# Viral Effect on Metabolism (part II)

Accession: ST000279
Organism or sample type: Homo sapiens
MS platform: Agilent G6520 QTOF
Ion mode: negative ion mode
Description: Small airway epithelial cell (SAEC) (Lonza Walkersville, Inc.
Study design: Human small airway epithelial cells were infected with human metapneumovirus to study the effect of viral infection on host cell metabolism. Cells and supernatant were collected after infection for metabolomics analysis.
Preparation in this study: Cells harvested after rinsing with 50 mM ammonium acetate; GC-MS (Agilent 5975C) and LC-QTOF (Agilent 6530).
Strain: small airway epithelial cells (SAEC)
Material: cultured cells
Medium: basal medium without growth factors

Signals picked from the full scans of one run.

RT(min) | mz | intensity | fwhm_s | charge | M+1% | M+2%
2.42 | 728.554 | 7.9e3 | 12 | - | - | -
2.42 | 482.326 | 5.6e3 | 4 | - | - | -
2.42 | 759.566 | 4.4e3 | 5 | 1 | 55 | -
2.42 | 746.520 | 3.6e3 | 7 | 1 | 55 | -
2.42 | 554.339 | 3.3e3 | 4 | - | - | -
2.42 | 770.566 | 3.3e3 | 5 | 1 | 43 | -
2.44 | 264.160 | 1.5e4 | 5 | - | - | -
2.44 | 722.511 | 1.4e4 | 9 | 1 | 47 | -
2.44 | 743.541 | 1.2e4 | 12 | - | - | -
2.47 | 740.522 | 9.2e3 | 11 | 1 | 45 | -
2.47 | 134.047 | 5.8e3 | 8 | 1 | 17 | -
2.47 | 253.074 | 4.6e3 | 133 | - | - | -
2.47 | 356.102 | 3.2e3 | 7 | - | - | -
2.49 | 742.538 | 2.6e4 | 12 | - | - | -
2.50 | 714.506 | 2.7e4 | 9 | 1 | 46 | -
2.50 | 698.511 | 1.8e4 | 10 | 1 | 43 | -
2.50 | 696.495 | 6.2e3 | 9 | 1 | 50 | -
2.50 | 712.491 | 3.7e3 | 9 | 1 | 42 | -
2.52 | 700.527 | 4.1e4 | 13 | 1 | 44 | 14
2.52 | 672.496 | 2.2e4 | 9 | 1 | 41 | 18
2.52 | 716.521 | 1.8e4 | 11 | 1 | 40 | 12
2.54 | 688.490 | 1.1e4 | 10 | 1 | 43 | 16
2.54 | 686.476 | 7.9e3 | 8 | 1 | 45 | -
2.62 | 794.948 | 3.6e3 | 12 | 1 | 18 | -
2.64 | 209.069 | 4.1e3 | 65 | - | - | -
2.64 | 744.952 | 3.3e3 | 12 | 1 | 20 | -
2.65 | 247.049 | 6.9e3 | 50 | - | - | -
2.70 | 388.154 | 5.2e3 | 8 | 1 | 29 | -
2.70 | 249.029 | 4.4e3 | 8 | - | - | -
2.75 | 819.525 | 3.3e3 | 7 | - | - | -
2.77 | 823.547 | 4.9e3 | 8 | 1 | 50 | -
2.77 | 821.534 | 4.5e3 | 9 | 1 | 47 | -
2.77 | 825.563 | 4.0e3 | 9 | 1 | 50 | -
2.79 | 799.547 | 3.6e4 | 9 | 1 | 45 | -
2.79 | 797.532 | 3.3e4 | 9 | 1 | 47 | -
2.79 | 795.516 | 1.5e4 | 9 | 1 | 52 | -
2.80 | 793.503 | 4.1e3 | 9 | 1 | 54 | -
2.82 | 773.532 | 1.4e5 | 9 | 1 | 44 | 19
2.82 | 771.517 | 7.0e4 | 9 | 1 | 46 | -
2.84 | 769.501 | 1.8e4 | 9 | 1 | 47 | -
2.84 | 767.487 | 4.3e3 | 10 | 1 | 48 | -
2.85 | 745.501 | 7.3e4 | 9 | 1 | 44 | -
2.85 | 743.486 | 2.0e4 | 9 | 1 | 47 | -
2.85 | 489.277 | 4.6e3 | 13 | - | - | -
2.85 | 741.471 | 3.2e3 | 7 | - | - | -
2.89 | 719.485 | 1.9e4 | 9 | 1 | 43 | -
2.89 | 473.281 | 6.2e3 | 8 | 1 | 35 | 11
2.90 | 717.471 | 1.1e4 | 8 | 1 | 42 | -
2.92 | 464.313 | 1.2e4 | 11 | - | - | -
2.92 | 280.983 | 4.0e3 | 80 | - | - | -
2.94 | 421.225 | 2.4e4 | 8 | 1 | 23 | 9
2.95 | 321.210 | 3.9e3 | 8 | 1 | 19 | -
2.97 | 425.257 | 8.5e3 | 8 | 1 | 26 | 12
2.97 | 469.283 | 5.2e3 | 9 | 1 | 36 | -
2.97 | 513.309 | 3.3e3 | 6 | - | - | -
2.99 | 747.516 | 5.4e4 | 18 | 1 | 45 | 14
2.99 | 465.304 | 3.0e4 | 8 | 1 | 31 | 9
2.99 | 337.207 | 1.4e4 | 7 | 1 | 18 | -
2.99 | 381.230 | 1.2e4 | 8 | 1 | 20 | 10
2.99 | 480.307 | 1.0e4 | 12 | 1 | 29 | 8
2.99 | 462.298 | 8.6e3 | 11 | 1 | 32 | -
2.99 | 502.291 | 5.0e3 | 11 | 1 | 32 | -
3.00 | 1089.635 | 3.2e3 | 12 | 1 | 64 | 34
3.04 | 436.282 | 2.0e4 | 11 | 1 | 25 | -
3.04 | 478.292 | 1.9e4 | 12 | 1 | 32 | -
3.04 | 500.277 | 3.3e3 | 12 | 1 | 41 | -
3.05 | 230.987 | 4.1e3 | 79 | - | - | -
3.07 | 293.179 | 2.0e4 | 8 | 1 | 16 | 6
3.07 | 353.200 | 1.8e4 | 9 | 1 | 21 | 9
3.07 | 397.226 | 1.3e4 | 8 | 1 | 22 | 10
3.07 | 441.251 | 5.7e3 | 9 | 1 | 31 | 14
3.07 | 452.276 | 4.5e3 | 13 | 1 | 30 | -
3.09 | 299.132 | 7.6e3 | 8 | 1 | 21 | -
3.10 | 309.174 | 2.1e4 | 8 | 1 | 18 | -
3.15 | 450.261 | 6.2e3 | 12 | 1 | 29 | -
3.15 | 271.084 | 3.3e3 | 76 | - | - | -
3.17 | 217.030 | 1.1e4 | 70 | - | - | -
3.19 | 339.198 | 4.4e3 | 10 | 1 | 22 | -
3.20 | 265.147 | 2.9e4 | 9 | 1 | 16 | 7
3.20 | 250.144 | 9.9e3 | 9 | 1 | 18 | -
3.20 | 607.263 | 5.1e3 | 9 | 1 | 29 | 14
3.24 | 367.356 | 4.6e3 | 9 | 1 | 27 | -
3.25 | 325.183 | 1.3e4 | 10 | 1 | 23 | 9
3.30 | 365.341 | 3.8e3 | 10 | 1 | 28 | -
3.32 | 311.168 | 1.1e4 | 11 | 1 | 22 | -
3.39 | 368.109 | 7.1e3 | 33 | 1 | 36 | -
3.39 | 180.991 | 3.2e3 | 80 | - | - | -
3.39 | 543.153 | 3.2e3 | 48 | - | - | -
3.40 | 366.108 | 1.1e4 | 34 | - | - | -
3.42 | 297.152 | 4.6e3 | 12 | 1 | 27 | -
3.42 | 727.187 | 4.1e3 | 38 | - | - | -
3.44 | 529.157 | 1.2e4 | 32 | - | - | -
3.44 | 423.109 | 6.3e3 | 49 | 1 | 20 | -
3.44 | 721.179 | 5.1e3 | 40 | - | - | -
3.44 | 401.056 | 3.5e3 | 37 | - | - | -
3.45 | 402.132 | 6.8e3 | 51 | - | - | -
3.47 | 342.112 | 5.7e4 | 52 | 1 | 25 | -
3.47 | 521.171 | 3.5e3 | 55 | - | - | -
3.47 | 311.295 | 3.1e3 | 13 | - | - | -
3.50 | 913.578 | 4.0e3 | 15 | 1 | 50 | -
3.52 | 915.594 | 3.6e3 | 16 | - | - | -
3.52 | 130.993 | 3.2e3 | 79 | - | - | -
3.57 | 887.565 | 1.7e5 | 13 | 1 | 50 | -
3.59 | 885.549 | 6.3e4 | 12 | 1 | 52 | -
3.59 | 249.021 | 6.2e3 | 7 | - | - | -
3.59 | 209.078 | 5.9e3 | 11 | 1 | 11 | -
3.59 | 873.578 | 5.4e3 | 14 | 1 | 57 | 41
3.60 | 134.047 | 2.0e5 | 21 | 1 | 7 | -
3.62 | 883.532 | 9.8e3 | 14 | 1 | 53 | -
3.64 | 379.250 | 5.4e3 | 13 | 1 | 36 | -
3.64 | 871.566 | 4.0e3 | 14 | - | - | -
3.64 | 625.379 | 3.1e3 | 12 | 1 | 38 | -
3.65 | 283.264 | 5.8e5 | 11 | 1 | 19 | 2
3.67 | 859.533 | 6.9e4 | 14 | 1 | 50 | -
3.67 | 863.562 | 5.7e4 | 14 | 1 | 43 | 13
3.67 | 845.552 | 8.3e3 | 14 | 1 | 52 | -
3.67 | 847.565 | 6.6e3 | 14 | 1 | 44 | 39
3.67 | 463.325 | 6.5e3 | 12 | 1 | 29 | -
3.67 | 71.014 | 3.2e3 | 63 | - | - | -
3.69 | 861.548 | 1.2e5 | 13 | 1 | 47 | -
3.69 | 328.230 | 3.2e3 | 11 | - | - | -
3.70 | 857.517 | 1.3e4 | 13 | 1 | 47 | -
3.74 | 130.087 | 1.6e5 | 29 | - | - | -
3.74 | 472.199 | 1.5e4 | 32 | - | - | -
3.74 | 113.024 | 8.9e3 | 65 | - | - | -
3.75 | 835.532 | 9.4e4 | 14 | 1 | 44 | 14
3.75 | 281.248 | 1.9e4 | 14 | 1 | 19 | -
3.75 | 310.149 | 1.6e4 | 21 | - | - | -
3.75 | 821.550 | 6.7e3 | 13 | 1 | 44 | 18
3.75 | 819.538 | 4.9e3 | 14 | 1 | 52 | -
3.77 | 833.517 | 7.3e4 | 13 | 1 | 46 | -
3.77 | 269.248 | 5.9e3 | 14 | 1 | 21 | -
3.77 | 494.182 | 3.7e3 | 25 | 1 | 31 | -
3.79 | 215.033 | 3.1e4 | 70 | - | - | -
3.79 | 59.014 | 1.3e4 | 85 | - | - | -
3.79 | 831.501 | 9.5e3 | 15 | 1 | 50 | -
3.79 | 166.050 | 6.4e3 | 9 | - | - | -
3.79 | 473.204 | 3.9e3 | 32 | - | - | -
3.79 | 143.035 | 3.3e3 | 66 | - | - | -
3.80 | 89.025 | 1.5e4 | 63 | - | - | -
3.80 | 793.521 | 5.0e3 | 15 | 1 | 52 | -
3.82 | 367.105 | 4.2e4 | 15 | - | - | -
3.82 | 248.973 | 1.8e4 | 86 | - | - | -
3.82 | 101.024 | 3.6e3 | 66 | - | - | -
3.83 | 807.501 | 3.8e4 | 15 | 1 | 48 | 22
3.85 | 131.090 | 1.1e4 | 29 | - | - | -
3.85 | 399.110 | 1.1e4 | 15 | 1 | 20 | -
3.85 | 435.294 | 3.5e3 | 11 | 1 | 32 | -
3.87 | 255.233 | 4.7e5 | 11 | 1 | 17 | 2
3.88 | 198.075 | 8.3e3 | 55 | - | - | -
3.88 | 351.221 | 4.3e3 | 11 | - | - | -
3.90 | 161.045 | 5.6e3 | 41 | 1 | 10 | -
3.92 | 179.056 | 5.9e4 | 74 | 1 | 8 | -
3.92 | 805.486 | 9.9e3 | 14 | 1 | 48 | -
3.92 | 481.318 | 4.7e3 | 10 | 1 | 28 | 14
3.95 | 296.134 | 6.2e4 | 19 | 1 | 15 | 3
3.95 | 297.243 | 1.3e4 | 13 | 1 | 19 | -
3.95 | 253.217 | 1.0e4 | 14 | 1 | 17 | -
3.95 | 241.217 | 9.5e3 | 15 | 1 | 21 | -
3.95 | 779.469 | 4.6e3 | 12 | 1 | 42 | -
3.95 | 269.147 | 4.3e3 | 17 | 1 | 20 | -
4.00 | 509.287 | 7.3e3 | 14 | 1 | 35 | 19
4.03 | 211.065 | 3.4e3 | 108 | - | - | -
4.07 | 343.153 | 9.2e3 | 28 | - | - | -
4.10 | 116.072 | 2.1e6 | 40 | - | - | -
4.10 | 227.201 | 1.8e4 | 15 | 1 | 16 | -
4.10 | 314.104 | 4.4e3 | 42 | - | - | -
4.12 | 255.132 | 4.9e4 | 36 | - | - | -
4.12 | 336.249 | 3.8e3 | 34 | - | - | -
4.13 | 193.054 | 1.2e4 | 352 | - | - | -
4.13 | 330.143 | 4.0e3 | 35 | - | - | -
4.17 | 256.136 | 6.5e3 | 37 | - | - | -
4.17 | 249.035 | 3.7e3 | 42 | - | - | -
4.18 | 271.105 | 1.4e4 | 38 | - | - | -
4.20 | 328.143 | 4.8e4 | 36 | - | - | -
4.20 | 269.216 | 6.0e3 | 14 | 1 | 21 | -
4.22 | 175.043 | 1.3e5 | 344 | 1 | 13 | -
4.22 | 310.132 | 4.8e3 | 27 | - | - | -
4.22 | 399.085 | 3.3e3 | 8 | - | - | -
4.22 | 253.020 | 3.1e3 | 40 | - | - | -
4.23 | 116.169 | 1.1e5 | 10 | - | - | -
4.25 | 156.064 | 1.1e4 | 45 | - | - | -
4.28 | 380.084 | 9.8e3 | 69 | - | - | -
4.28 | 481.172 | 5.4e3 | 47 | - | - | -
4.32 | 342.151 | 4.5e4 | 32 | - | - | -
4.33 | 117.075 | 1.3e5 | 39 | 1 | 10 | -
4.33 | 299.259 | 1.1e4 | 15 | 1 | 21 | -
4.33 | 234.042 | 5.0e3 | 41 | - | - | -
4.35 | 459.190 | 5.5e4 | 37 | - | - | -
4.35 | 329.145 | 9.0e3 | 36 | - | - | -
4.37 | 597.247 | 9.1e3 | 37 | 1 | 31 | 10
4.37 | 502.151 | 4.4e3 | 48 | - | - | -
4.40 | 458.187 | 2.9e5 | 36 | - | - | -
4.42 | 377.085 | 1.9e5 | 58 | 1 | 14 | 36
4.42 | 480.168 | 2.6e4 | 46 | - | - | -
4.42 | 472.179 | 6.4e3 | 20 | 1 | 31 | -
4.43 | 460.192 | 1.2e4 | 38 | - | - | -
4.43 | 496.143 | 6.1e3 | 46 | - | - | -
4.43 | 381.084 | 3.2e3 | 111 | - | - | -
4.45 | 199.170 | 6.6e3 | 17 | - | - | -
